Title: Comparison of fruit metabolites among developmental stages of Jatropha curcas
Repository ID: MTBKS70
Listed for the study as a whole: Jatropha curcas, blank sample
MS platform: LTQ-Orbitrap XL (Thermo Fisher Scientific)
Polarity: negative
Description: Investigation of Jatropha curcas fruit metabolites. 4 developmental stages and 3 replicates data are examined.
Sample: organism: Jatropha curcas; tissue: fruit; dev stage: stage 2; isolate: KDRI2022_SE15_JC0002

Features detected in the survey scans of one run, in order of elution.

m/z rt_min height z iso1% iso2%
901.349 4.93 2.8e5 2 104 -
615.399 4.93 2.5e5 - - -
557.909 4.93 2.5e5 - - -
957.840 4.93 2.4e5 2 84 -
671.889 4.93 2.4e5 - - -
1073.820 4.93 2.3e5 1 78 -
1072.819 4.93 2.1e5 - - -
845.192 4.93 1.2e5 3 95 -
1074.319 4.93 1.2e5 2 150 -
829.362 4.93 1.2e5 2 161 -
1131.806 4.93 1.2e5 - - -
1034.825 4.93 1.2e5 1 74 -
987.833 4.93 1.1e5 - - -
775.870 4.93 1.0e5 2 87 -
426.918 4.93 9.9e4 - - -
616.896 4.96 1.0e6 1 44 17
615.899 4.96 9.2e5 2 41 -
730.878 4.96 8.2e5 1 70 -
729.880 4.96 7.8e5 2 64 -
558.909 4.96 7.4e5 2 64 -
545.411 4.96 3.0e5 1 54 -
558.409 4.96 2.8e5 - - -
774.371 4.96 2.5e5 2 98 -
960.338 4.96 2.1e5 2 156 -
831.861 4.96 2.0e5 2 97 -
786.370 4.96 1.9e5 - - -
888.850 4.96 1.9e5 2 83 -
789.367 4.96 1.8e5 2 99 -
560.407 4.96 1.7e5 - - -
842.859 4.96 1.7e5 2 73 -
874.853 4.96 1.6e5 - - -
922.178 4.96 1.4e5 3 95 -
1036.492 4.96 1.3e5 - - -
768.539 4.96 1.3e5 3 125 -
806.199 4.96 1.2e5 3 99 -
959.172 4.96 1.2e5 3 117 -
1074.486 4.96 1.2e5 3 153 -
872.855 4.96 1.2e5 - - -
487.422 4.96 1.2e5 - - -
771.871 4.96 1.2e5 2 118 -
1160.803 4.96 1.1e5 - - -
882.186 4.96 1.1e5 3 81 -
1025.827 4.96 1.1e5 - - -
815.864 4.96 1.1e5 - - -
1150.471 4.96 1.1e5 - - -
272.965 4.96 1.1e5 - - -
1035.159 4.96 1.0e5 3 110 -
844.193 4.96 9.8e4 - - -
587.905 4.99 9.1e5 - - -
474.921 4.99 7.2e5 1 36 -
672.889 4.99 5.8e5 2 84 -
276.953 4.99 3.5e5 - - -
786.869 4.99 3.1e5 2 115 -
244.964 4.99 2.6e5 1 28 -
544.412 4.99 2.5e5 - - -
659.891 4.99 2.2e5 2 60 -
702.881 4.99 2.1e5 - - -
601.901 4.99 2.1e5 2 118 -
587.404 4.99 2.0e5 - - -
760.873 4.99 1.7e5 2 66 -
886.852 4.99 1.7e5 2 101 -
645.893 4.99 1.7e5 2 70 -
601.402 4.99 1.6e5 - - -
717.881 4.99 1.3e5 2 71 -
390.940 4.99 1.3e5 - - -
1101.814 4.99 1.2e5 1 92 -
920.845 4.99 1.2e5 3 131 -
1058.823 4.99 1.1e5 1 72 55
988.834 4.99 1.1e5 1 75 -
530.414 4.99 1.1e5 - - -
931.343 4.99 1.1e5 2 137 -
1003.331 4.99 1.1e5 2 90 -
1073.319 4.99 1.1e5 - - -
358.944 4.99 1.0e5 - - -
835.861 4.99 9.8e4 - - -
943.842 4.99 9.8e4 2 140 -
502.418 5.01 3.7e5 - - -
844.359 5.01 2.8e5 - - -
701.885 5.01 2.5e5 2 59 -
900.849 5.01 2.1e5 - - -
102.989 5.01 2.0e5 - - -
658.891 5.01 2.0e5 - - -
272.954 5.01 1.5e5 - - -
758.874 5.01 1.4e5 2 90 -
1187.799 5.01 1.4e5 - - -
658.392 5.01 1.3e5 - - -
561.908 5.01 1.3e5 - - -
961.838 5.01 1.3e5 - - -
904.347 5.01 1.2e5 - - -
846.191 5.01 1.0e5 - - -
996.834 5.01 9.8e4 3 115 -
303.911 5.04 3.4e5 - - -
417.892 5.04 2.2e5 - - -
531.872 5.04 1.5e5 - - -
733.875 5.04 1.3e5 - - -
818.862 5.04 1.2e5 - - -
312.903 5.04 1.0e5 - - -
564.896 5.06 9.9e4 - - -
562.898 5.09 2.2e5 - - -
560.900 5.09 1.7e5 - - -
750.025 5.09 1.1e5 - - -
332.942 5.12 6.1e5 - - -
334.939 5.12 4.8e5 - - -
474.937 5.12 1.8e5 - - -
322.941 5.12 1.6e5 - - -
636.044 5.12 1.5e5 - - -
336.936 5.12 1.2e5 - - -
765.185 5.12 1.1e5 - - -
207.059 5.15 6.7e5 1 7 -
875.323 5.15 6.2e5 1 36 11
264.967 5.15 4.8e5 1 12 68
1178.427 5.15 2.8e5 1 48 -
1448.788 5.15 1.6e5 1 91 -
304.112 5.15 1.5e5 - - -
660.396 5.15 1.3e5 - - -
638.041 5.15 1.3e5 - - -
1319.647 5.15 1.0e5 1 70 69
697.210 5.18 7.2e5 1 36 -
568.070 5.18 6.9e5 1 31 73
1145.683 5.18 3.8e5 1 61 23
440.927 5.18 3.6e5 1 18 41
222.956 5.18 3.4e5 - - -
278.914 5.18 3.0e5 - - -
438.930 5.18 2.7e5 - - -
241.011 5.18 1.1e5 - - -
1049.288 5.18 1.1e5 - - -
458.924 5.21 3.2e5 - - -
164.935 5.21 2.4e5 - - -
566.005 5.21 1.7e5 - - -
384.903 5.21 1.2e5 - - -
927.285 5.24 7.6e5 1 35 -
1197.645 5.24 6.7e5 1 73 29
711.354 5.24 4.1e5 1 29 -
429.019 5.24 1.3e5 - - -
277.023 5.24 1.1e5 - - -
142.965 5.27 1.0e6 - - -
316.929 5.27 8.5e5 - - -
292.894 5.27 5.7e5 - - -
318.926 5.27 5.7e5 - - -
196.923 5.27 5.5e5 - - -
438.999 5.27 5.1e5 - - -
534.922 5.27 4.3e5 - - -
428.817 5.30 6.8e5 - - -
216.909 5.30 5.3e5 - - -
474.910 5.30 4.3e5 - - -
476.955 5.30 2.4e5 - - -
332.845 5.30 1.6e5 - - -
398.824 5.30 1.2e5 - - -
300.857 5.30 1.0e5 - - -
466.773 5.33 8.2e5 - - -
164.947 5.33 6.5e5 - - -
234.879 5.33 5.6e5 - - -
488.755 5.33 4.4e5 - - -
352.832 5.33 4.2e5 - - -
376.944 5.33 3.2e5 - - -
512.866 5.33 2.8e5 - - -
370.802 5.33 2.6e5 - - -
354.884 5.33 2.1e5 - - -
356.882 5.33 1.3e5 - - -
234.887 5.33 1.0e5 - - -
678.607 5.36 1.0e6 - - -
640.651 5.36 9.2e5 - - -
452.767 5.36 8.5e5 - - -
544.682 5.36 8.0e5 - - -
182.919 5.36 6.5e5 - - -
270.839 5.36 5.9e5 - - -
680.605 5.36 5.5e5 - - -
318.843 5.36 5.3e5 - - -
506.726 5.36 5.0e5 - - -
300.870 5.36 4.9e5 - - -
182.917 5.36 4.2e5 - - -
390.788 5.36 4.1e5 - - -
526.710 5.36 3.9e5 - - -
408.760 5.36 3.4e5 - - -
318.839 5.36 2.1e5 - - -
597.106 5.36 2.0e5 - - -
484.024 5.36 1.3e5 - - -
619.948 5.36 1.1e5 - - -
182.925 5.36 1.1e5 - - -
580.640 5.39 9.2e5 - - -
528.678 5.39 5.0e5 - - -
308.795 5.39 4.3e5 - - -
356.798 5.39 4.1e5 - - -
400.805 5.39 3.7e5 - - -
574.684 5.39 3.0e5 - - -
338.826 5.39 2.7e5 - - -
476.717 5.42 1.0e6 - - -
392.756 5.42 1.0e6 - - -
560.678 5.42 8.7e5 - - -
438.761 5.42 8.1e5 - - -
644.639 5.42 7.0e5 - - -
304.836 5.42 5.9e5 - - -
266.880 5.42 5.2e5 - - -
612.640 5.42 4.7e5 - - -
650.596 5.42 4.0e5 - - -
286.864 5.42 2.7e5 - - -
440.759 5.42 2.1e5 - - -
248.908 5.42 2.1e5 - - -
218.877 5.42 1.8e5 - - -
722.644 5.45 9.9e5 - - -
